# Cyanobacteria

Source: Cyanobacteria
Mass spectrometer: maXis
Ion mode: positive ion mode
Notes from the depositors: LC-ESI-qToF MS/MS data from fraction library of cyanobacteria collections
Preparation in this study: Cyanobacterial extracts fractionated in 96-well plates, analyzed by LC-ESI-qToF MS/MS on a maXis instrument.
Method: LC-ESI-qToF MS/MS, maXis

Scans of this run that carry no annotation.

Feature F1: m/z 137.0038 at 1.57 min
M/Z|norm. int.
125.007|12
117.999|7
116.978|7
116.910|7
116.004|72
115.130|7
115.008|7
107.997|9
107.975|8
107.000|100
106.952|6
105.979|7
101.935|8
100.007|18
98.101|6
98.077|6
97.994|91
97.961|7
90.981|12

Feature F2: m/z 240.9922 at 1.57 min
M/Z|norm. int.
239.153|6
238.969|7
223.098|6
216.035|6
208.928|5
203.992|4
199.883|5
199.000|6
196.989|5
181.990|5
180.985|12
174.989|6
170.971|5
165.955|4
163.977|11
162.973|100
161.966|7
152.045|5
149.058|4
147.947|4
125.159|5
98.107|5

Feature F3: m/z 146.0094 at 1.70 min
M/Z|norm. int.
137.000|17
134.918|26
126.995|10
125.961|8
124.988|8
123.990|23
122.995|8
116.980|9
116.907|10
116.006|31
115.973|10
114.986|79
108.995|9
107.998|20
106.999|66
106.977|10
105.980|100
98.030|8
97.993|75
97.965|9
91.087|8
90.958|8

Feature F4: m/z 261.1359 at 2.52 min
M/Z|norm. int.
259.106|48
219.100|44
206.913|46
204.063|46
200.931|51
199.981|46
186.956|42
185.169|41
184.955|72
184.033|40
181.957|100
181.084|41
176.004|43
168.947|67
164.961|39
162.971|46
160.995|49
141.988|39
136.948|45
128.070|43
128.032|39
93.073|50

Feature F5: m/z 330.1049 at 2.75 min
M/Z|norm. int.
276.023|5
275.039|16
274.036|100
230.046|29
152.067|4

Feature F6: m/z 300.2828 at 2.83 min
M/Z|norm. int.
300.279|100
298.323|8
285.175|10
263.996|8
261.184|8
235.158|16
223.952|8
223.140|9
211.022|10
203.075|9
193.963|13
190.024|10
185.117|8
180.976|8
171.125|9
162.973|14
159.004|10
140.138|11
134.978|20
133.968|9
132.986|8
103.053|9

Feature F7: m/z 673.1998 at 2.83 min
M/Z|norm. int.
420.516|5
352.078|12
350.094|6
349.088|16
348.086|89
346.105|5
292.026|20
290.034|7
252.008|5
250.029|7
249.038|9
248.035|100
226.053|12
204.044|7
186.054|16
186.035|6
168.041|4
154.061|6

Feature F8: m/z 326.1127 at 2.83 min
M/Z|norm. int.
270.045|6
228.049|5
227.054|14
226.053|100
176.069|14
130.065|5
120.996|6
106.064|17
103.053|4

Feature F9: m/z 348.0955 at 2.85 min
M/Z|norm. int.
250.029|7
249.038|12
248.035|100
204.045|4
186.049|9
161.003|5
154.062|16
141.993|10

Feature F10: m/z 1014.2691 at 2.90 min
M/Z|norm. int.
752.036|13
695.164|80
691.035|14
690.151|12
673.188|16
427.069|25
383.108|15
370.066|20
365.074|15
364.094|14
348.085|24
343.066|18
313.984|15
295.975|24
282.134|13
270.014|58
261.988|13
258.022|12
251.999|16
248.033|21
228.064|12
226.053|100

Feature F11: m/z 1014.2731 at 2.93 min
M/Z|norm. int.
752.041|15
695.166|59
691.145|20
690.138|13
689.146|29
633.084|18
539.043|13
527.001|23
511.026|15
471.034|13
427.056|13
370.070|48
365.079|15
348.089|80
313.981|16
295.970|37
270.017|62
249.040|14
248.037|32
228.051|13
226.051|100
214.019|15

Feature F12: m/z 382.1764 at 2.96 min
M/Z|norm. int.
360.034|12
342.012|13
298.046|13
298.020|10
295.969|11
280.027|15
274.044|10
270.040|22
268.044|22
263.114|10
254.027|13
245.021|31
226.053|100
224.054|11
214.033|10
208.046|19
201.995|10
190.021|10
176.071|31
134.981|17
113.074|10
106.064|26

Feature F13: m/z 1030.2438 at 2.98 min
M/Z|norm. int.
706.131|31
705.126|23
605.074|100
588.068|22
587.056|44
505.016|56
488.006|23
487.002|58
426.020|23
425.027|29
395.051|40
381.045|46
370.071|22
349.088|25
348.084|93
295.966|31
292.021|22
270.015|30
249.042|26
248.035|64
226.054|27
208.039|22

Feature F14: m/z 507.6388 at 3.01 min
M/Z|norm. int.
490.057|5
489.558|5
473.031|6
472.040|11
471.035|18
428.067|5
427.055|7
409.048|6
365.082|11
348.085|5
313.979|11
295.973|10
232.024|7
228.052|5
227.055|5
226.052|100
215.013|5
214.016|8
188.043|5
176.068|13
174.055|7
106.064|15

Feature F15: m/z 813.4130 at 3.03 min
M/Z|norm. int.
781.309|6
762.486|6
725.595|5
670.086|5
506.327|6
490.303|13
489.296|32
488.297|100
486.101|8
485.099|8
441.212|5
430.273|5
393.114|7
391.959|6
374.063|5
360.980|6
359.197|5
303.162|6
284.996|8
278.988|6
270.065|7
193.965|7

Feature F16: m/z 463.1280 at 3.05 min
M/Z|norm. int.
448.307|21
431.301|11
430.294|100
413.288|12
412.284|92
409.052|8
408.059|13
407.054|93
363.064|7
352.988|12
351.995|8
350.993|53
337.252|21
319.240|4
307.001|6
263.013|28
227.142|4
213.165|6
199.145|5

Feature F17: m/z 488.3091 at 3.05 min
M/Z|norm. int.
471.296|44
470.286|36
469.023|34
423.230|38
414.272|51
413.265|100
412.292|31
410.116|37
406.240|30
379.921|30
344.146|32
310.066|53
264.138|33
258.057|30
253.125|38
242.015|28
193.962|29
192.996|31
170.038|28
165.069|28
163.106|33
122.062|31

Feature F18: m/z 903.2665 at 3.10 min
M/Z|norm. int.
657.982|5
566.295|5
497.065|7
466.982|6
466.132|7
465.117|11
464.118|20
463.848|6
463.118|100
409.057|11
408.063|11
407.054|23
363.060|7
352.986|8
350.994|25
307.003|12
300.803|6
286.019|5
264.013|9
263.011|56
253.008|6
235.939|5

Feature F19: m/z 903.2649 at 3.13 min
M/Z|norm. int.
901.467|5
751.365|5
573.631|5
489.936|7
466.114|9
465.116|28
464.123|31
463.116|100
408.068|10
407.053|28
401.026|5
363.068|6
352.987|6
352.002|7
350.992|31
306.998|8
294.952|7
287.016|8
270.009|5
265.014|12
264.019|5
263.013|88

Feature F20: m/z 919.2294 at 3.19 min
M/Z|norm. int.
827.271|39
791.976|36
789.989|100
596.123|39
594.054|43
525.046|37
515.219|44
509.574|39
457.228|42
428.207|37
360.084|37
337.956|35
335.108|38
332.124|39
303.096|37
288.086|38
234.995|38
228.075|52
207.096|40
170.004|47
163.057|39
148.022|39

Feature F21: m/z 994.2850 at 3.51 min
M/Z|norm. int.
688.164|5
687.160|16
686.165|43
685.161|100
586.111|8
585.109|24
487.051|5
486.059|10
485.056|47
379.997|4
355.078|7
354.075|41
255.026|10
254.022|90

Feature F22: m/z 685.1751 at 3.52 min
M/Z|norm. int.
585.106|9
378.120|8
377.229|9
377.197|6
377.124|26
376.119|100
374.031|6
373.076|12
333.092|11
332.091|39
320.048|9
277.073|13
276.066|54
273.030|9
254.049|6
254.023|21
232.040|21
226.090|11
215.084|10
214.083|23
210.059|12
133.089|5

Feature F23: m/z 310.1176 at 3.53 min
M/Z|norm. int.
308.215|9
283.162|8
266.052|8
238.028|9
237.041|12
236.039|14
212.058|10
211.063|14
210.058|100
201.162|9
200.054|8
197.157|11
192.037|9
163.037|9
152.949|10
147.028|9
132.028|14
122.067|8
121.006|9
107.069|8
106.066|19
105.069|9

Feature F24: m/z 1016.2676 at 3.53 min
M/Z|norm. int.
716.090|18
707.212|10
704.135|16
702.135|8
685.151|13
607.101|9
587.108|16
586.107|20
585.103|45
508.032|9
507.036|22
486.052|17
485.056|39
379.997|11
355.074|22
354.075|51
295.959|8
269.991|9
256.021|9
255.025|23
254.021|100
148.966|13

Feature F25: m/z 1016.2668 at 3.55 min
M/Z|norm. int.
817.136|11
816.137|17
716.086|11
707.127|11
705.120|11
704.141|16
703.128|29
607.083|13
586.107|38
585.104|52
508.033|12
507.039|49
485.055|59
380.001|11
354.073|49
293.960|13
269.996|16
256.016|17
255.023|31
254.022|100
210.058|15
161.104|10

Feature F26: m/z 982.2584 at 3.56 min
M/Z|norm. int.
675.132|13
674.134|24
673.133|49
575.078|18
574.082|23
573.081|65
572.076|6
475.028|21
474.030|34
473.027|100
472.020|13
471.032|6
429.039|9
428.042|14
427.039|51
381.054|12
370.048|6
367.969|7
327.940|10
295.961|14
269.995|6
132.080|10

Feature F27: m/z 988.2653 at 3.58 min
M/Z|norm. int.
686.160|9
685.158|100
679.147|7
676.137|4
585.105|21
579.092|4
577.078|6
575.082|9
485.053|28
480.045|5
479.040|8
476.031|5
475.026|5
473.027|7
427.042|8
371.049|4
370.047|19
354.073|36
332.097|4
297.952|5
269.998|12
254.022|74

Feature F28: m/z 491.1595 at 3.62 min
M/Z|norm. int.
489.296|6
438.086|5
437.084|21
436.088|15
435.087|100
392.099|5
391.090|19
381.020|10
380.019|6
379.025|51
358.986|4
352.795|4
315.995|5
310.042|5
293.040|5
292.047|8
291.045|53
268.066|4
211.062|4
201.994|7
172.041|6
125.092|5

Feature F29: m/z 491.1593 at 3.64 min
M/Z|norm. int.
437.082|11
436.088|15
435.086|100
391.098|11
381.019|5
380.032|5
379.024|46
293.039|5
292.044|6
291.045|41

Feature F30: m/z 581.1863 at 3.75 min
M/Z|norm. int.
556.872|6
506.090|7
505.217|6
504.086|10
495.003|6
477.158|7
463.977|6
432.208|8
387.006|12
361.854|6
305.082|6
304.079|8
303.159|10
303.084|9
302.081|100
279.117|6
204.026|7
203.032|8
202.030|71
161.063|6
155.026|6
134.974|6

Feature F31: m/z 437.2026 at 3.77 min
M/Z|norm. int.
434.287|73
403.210|62
360.884|67
359.345|73
358.948|82
354.065|99
352.231|60
347.102|71
333.137|79
325.200|71
303.991|60
294.009|60
282.908|62
221.085|59
221.043|60
212.003|63
185.112|60
157.097|60
156.148|100
122.023|64
117.895|62
100.082|73

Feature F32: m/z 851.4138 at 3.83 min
M/Z|norm. int.
809.027|6
808.048|6
673.289|7
662.196|6
612.774|5
485.032|6
473.231|7
441.212|6
439.206|29
438.192|36
437.191|100
436.904|7
436.002|7
430.901|5
415.864|6
412.231|5
359.205|7
345.162|6
325.171|6
314.085|6
304.904|7
208.043|7

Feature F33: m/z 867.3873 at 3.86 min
M/Z|norm. int.
857.698|6
830.958|7
830.677|6
695.123|8
693.823|7
550.849|6
479.862|6
456.174|7
455.164|7
454.170|27
453.169|100
450.183|8
437.189|11
405.002|6
329.200|7
306.035|6
300.076|6
257.016|6
256.917|8
231.176|6
159.967|7
135.078|6

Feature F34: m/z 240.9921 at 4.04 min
M/Z|norm. int.
219.929|4
180.980|22
178.963|4
177.152|4
174.939|4
174.059|5
164.970|8
163.976|12
162.974|100
157.087|6
154.064|5
134.972|4

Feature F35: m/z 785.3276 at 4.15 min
M/Z|norm. int.
785.330|10
592.784|6
554.488|7
406.152|11
405.153|35
404.150|100
403.229|7
403.125|6
348.084|12
325.674|7
323.165|8
306.094|7
304.093|14
249.040|9
248.035|58
237.151|7
230.027|6
226.060|7
186.036|8
154.057|9
149.019|7
142.971|7

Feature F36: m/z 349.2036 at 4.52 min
M/Z|norm. int.
347.219|100
308.973|64
305.186|70
305.135|52
285.185|52
271.171|60
269.153|90
268.996|56
264.939|52
262.150|52
248.042|64
243.128|58
236.973|53
201.238|62
187.969|69
186.097|53
181.100|94
161.129|53
158.964|56
143.086|51
142.073|53
129.054|61

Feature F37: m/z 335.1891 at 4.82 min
M/Z|norm. int.
333.194|38
333.147|56
299.090|39
296.117|39
292.930|45
267.084|45
258.278|42
257.976|100
251.147|38
233.043|57
229.105|43
226.872|38
222.012|37
214.914|41
214.016|39
209.101|37
197.975|37
187.143|39
153.087|39
105.034|43
102.093|40
97.063|42

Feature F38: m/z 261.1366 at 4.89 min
M/Z|norm. int.
244.938|97
223.087|100
222.077|65
222.015|84
218.930|71
211.112|90
204.917|74
204.103|82
197.971|71
184.028|79
181.945|82
181.124|68
181.086|71
172.019|73
166.047|95
165.056|69
163.114|79
159.094|79
156.029|65
145.026|73
128.075|87
105.036|71

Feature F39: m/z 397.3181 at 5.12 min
M/Z|norm. int.
395.380|38
395.292|100
395.087|56
394.222|38
381.316|42
381.209|33
379.296|59
321.200|56
321.165|34
317.157|35
299.170|38
255.182|44
246.126|49
224.152|39
215.148|35
203.176|44
201.132|33
169.116|32
159.117|43
147.116|32
145.093|32
129.054|33

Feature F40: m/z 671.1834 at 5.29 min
M/Z|norm. int.
582.196|4
573.114|13
572.118|15
571.117|35
489.910|5
473.313|4
473.060|15
472.067|22
471.064|100
468.059|4
447.825|4
394.025|7
393.016|6
390.109|4
321.029|7
280.005|9
265.959|4
250.028|5
246.018|4
245.121|4
214.047|7
211.129|4

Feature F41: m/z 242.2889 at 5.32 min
M/Z|norm. int.
227.145|18
220.984|19
213.054|23
205.993|17
199.071|19
194.101|18
193.129|21
192.134|22
191.099|26
182.883|17
182.036|20
180.981|50
172.061|24
167.108|17
164.968|19
162.971|100
128.034|17
119.957|17
109.097|34
105.071|19
98.933|17
94.061|20

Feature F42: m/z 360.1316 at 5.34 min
M/Z|norm. int.
357.277|6
338.202|5
331.164|5
323.179|6
317.111|7
306.064|8
305.063|8
304.061|46
300.166|5
278.922|5
275.116|5
262.067|5
261.075|18
260.072|100
258.051|5
253.026|7
244.107|5
233.156|6
228.115|7
187.111|5
158.955|5
129.061|5

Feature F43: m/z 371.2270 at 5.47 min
M/Z|norm. int.
369.164|37
354.256|38
337.225|38
317.133|38
301.170|38
293.200|53
273.134|44
245.113|58
243.153|68
243.113|38
241.029|50
232.930|37
229.142|100
224.048|39
213.016|38
178.993|36
177.091|35
175.147|38
159.112|37
154.932|46
152.153|42
137.096|84

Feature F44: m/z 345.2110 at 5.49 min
M/Z|norm. int.
343.224|39
343.198|100
343.174|62
327.190|40
307.203|39
305.193|39
302.193|46
290.156|40
269.843|49
267.110|39
257.195|40
257.153|47
244.045|43
240.228|44
211.152|41
205.080|38
187.114|49
181.156|45
173.135|40
167.141|39
164.072|41
125.032|49

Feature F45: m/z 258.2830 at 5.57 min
M/Z|norm. int.
256.262|53
244.133|68
240.260|57
232.919|64
220.087|68
217.008|59
216.083|55
216.024|71
213.016|65
209.133|55
195.128|63
189.158|52
189.000|68
182.915|59
179.967|100
178.945|64
165.169|67
147.121|76
130.999|60
128.034|55
118.924|52
113.138|69

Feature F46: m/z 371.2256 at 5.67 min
M/Z|norm. int.
355.272|29
353.401|29
312.067|32
277.186|26
272.063|26
270.067|93
256.022|26
229.148|29
222.060|100
214.917|39
211.074|28
210.057|26
208.899|25
188.002|30
186.926|25
174.137|32
161.094|25
151.087|38
142.028|31
141.067|28
136.979|28
75.991|29

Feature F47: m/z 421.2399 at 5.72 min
M/Z|norm. int.
419.277|51
419.252|57
355.091|48
354.124|52
346.899|48
339.133|46
337.182|46
332.909|42
321.154|100
317.129|45
305.148|44
298.035|40
291.169|46
251.056|40
241.020|41
189.013|40
187.179|40
182.092|47
144.097|44
135.113|41
105.045|50
93.070|53

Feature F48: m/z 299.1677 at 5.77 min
M/Z|norm. int.
297.180|100
283.176|9
271.247|8
260.911|8
259.065|14
256.136|7
247.151|7
244.141|9
236.135|8
233.159|10
231.058|8
219.036|8
211.060|9
195.170|8
187.059|8
185.210|8
184.969|8
175.113|11
169.105|9
167.080|9
162.969|8
157.105|8

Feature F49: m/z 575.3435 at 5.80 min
M/Z|norm. int.
430.674|4
428.752|5
395.162|4
371.182|4
342.207|4
341.169|5
317.172|13
300.165|24
299.162|100
298.186|7
297.182|13
291.104|5
276.140|4
263.169|6
255.945|5
227.181|5
193.107|5
159.122|4
158.964|4

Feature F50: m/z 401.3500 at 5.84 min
M/Z|norm. int.
385.367|15
385.333|16
384.333|49
383.330|100
365.320|47
329.291|26
317.136|18
267.171|12
257.222|12
253.197|17
231.084|13
206.173|13
205.159|28
187.147|42
183.115|19
181.108|12
171.117|14
163.110|23
157.099|22
143.095|13
131.083|18
130.062|14

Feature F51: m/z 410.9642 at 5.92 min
M/Z|norm. int.
409.290|31
409.205|42
408.952|100
371.157|49
355.265|49
332.029|44
331.025|72
329.035|78
319.221|35
317.014|41
289.013|40
217.064|30
215.136|29
213.123|53
195.122|30
186.994|42
186.003|48
184.995|34
157.112|30
135.118|30
105.071|35
91.064|35

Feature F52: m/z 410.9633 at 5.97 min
M/Z|norm. int.
408.957|100
333.024|37
332.029|61
331.029|52
330.034|43
329.029|47
317.008|34
316.020|27
293.052|36
276.978|31
260.984|36
251.117|47
215.142|45
211.068|30
186.993|46
185.138|37
184.995|47
180.097|29
157.099|36
147.077|33
120.966|36
108.091|27

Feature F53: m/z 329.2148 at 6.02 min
M/Z|norm. int.
327.189|100
322.893|59
321.107|58
310.304|64
292.164|58
290.262|63
286.942|54
283.209|57
261.020|57
260.920|54
259.928|64
259.132|64
256.117|53
218.003|57
197.149|54
190.944|53
161.956|69
161.890|69
159.124|53
143.882|59
134.000|57
112.044|56

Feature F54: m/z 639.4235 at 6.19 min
M/Z|norm. int.
625.512|55
575.006|63
548.786|53
428.496|54
406.176|52
378.081|68
363.203|54
361.162|59
353.169|60
341.125|55
337.094|70
301.139|100
293.152|54
227.154|53
223.119|55
213.022|55
201.083|52
169.113|60
163.116|51
149.092|52
145.069|51
137.096|51

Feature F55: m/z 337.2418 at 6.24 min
M/Z|norm. int.
335.223|5
335.127|7
320.231|13
319.222|16
296.138|5
258.277|6
256.120|6
241.057|5
236.131|7
235.130|100
234.115|8
223.128|8
215.919|5
209.116|5
195.138|7
195.100|5
194.127|25
183.138|5
168.152|5
166.092|5
149.093|66
124.075|5

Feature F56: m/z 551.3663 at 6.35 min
M/Z|norm. int.
539.497|58
538.540|54
485.156|46
465.249|100
461.819|47
402.116|54
401.972|53
379.165|46
327.191|47
291.108|54
252.967|61
243.100|51
230.124|51
215.115|49
211.054|45
199.096|51
186.086|48
160.090|46
156.074|96
146.925|47
106.069|46
105.071|61

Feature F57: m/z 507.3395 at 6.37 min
M/Z|norm. int.
474.302|88
462.239|70
439.154|70
437.258|70
421.211|93
374.198|87
368.189|72
355.218|77
303.083|72
290.093|73
211.060|73
210.075|100
200.103|77
197.054|73
195.036|80
190.999|82
189.093|77
187.108|70
173.133|87
157.040|72
137.133|88
119.078|70

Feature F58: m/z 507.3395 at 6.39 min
M/Z|norm. int.
495.211|64
490.311|89
469.830|65
449.267|61
449.077|67
446.937|72
444.152|64
435.686|63
419.193|65
409.666|76
395.225|64
388.155|63
382.202|64
354.200|88
352.093|71
335.179|63
327.113|65
309.178|61
288.915|63
259.122|100
171.065|61
135.076|63

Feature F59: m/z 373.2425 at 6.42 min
M/Z|norm. int.
371.245|64
371.219|94
340.185|100
340.020|49
339.128|47
321.953|49
319.014|48
309.145|43
308.746|46
305.165|49
292.927|60
283.192|48
259.177|59
258.284|51
228.127|46
209.112|52
201.128|43
173.138|59
151.106|79
132.088|50
131.090|48
115.877|48

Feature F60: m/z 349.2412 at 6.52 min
M/Z|norm. int.
347.224|77
347.187|72
347.140|45
347.088|36
346.243|37
301.187|38
279.174|38
277.255|47
277.206|38
257.121|40
253.151|37
248.141|39
248.031|42
233.159|100
229.153|41
197.129|43
168.051|36
159.079|37
158.966|55
151.004|43
145.097|41
121.104|38

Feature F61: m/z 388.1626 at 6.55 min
M/Z|norm. int.
385.290|5
334.089|9
333.093|9
332.092|43
289.109|5
288.102|44
277.034|8
276.029|43
234.039|5
233.044|10
232.040|100
132.079|4

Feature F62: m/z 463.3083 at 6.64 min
M/Z|norm. int.
460.293|9
437.200|10
420.185|9
392.878|10
390.877|9
389.159|15
388.156|100
332.096|32
294.944|9
288.877|10
288.104|19
276.029|24
271.181|9
240.112|9
233.036|9
232.037|57
227.199|10
219.042|9
179.081|11
173.130|9
169.098|9
154.066|11

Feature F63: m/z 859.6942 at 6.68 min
M/Z|norm. int.
859.690|5
742.663|5
720.378|5
595.332|5
551.498|4
522.774|5
444.342|5
443.335|12
442.334|28
441.332|100
437.297|5
367.227|5
319.821|5
315.056|5
307.904|4
301.111|5
288.918|5
281.090|5
263.996|5
229.093|6
194.018|5
144.095|5
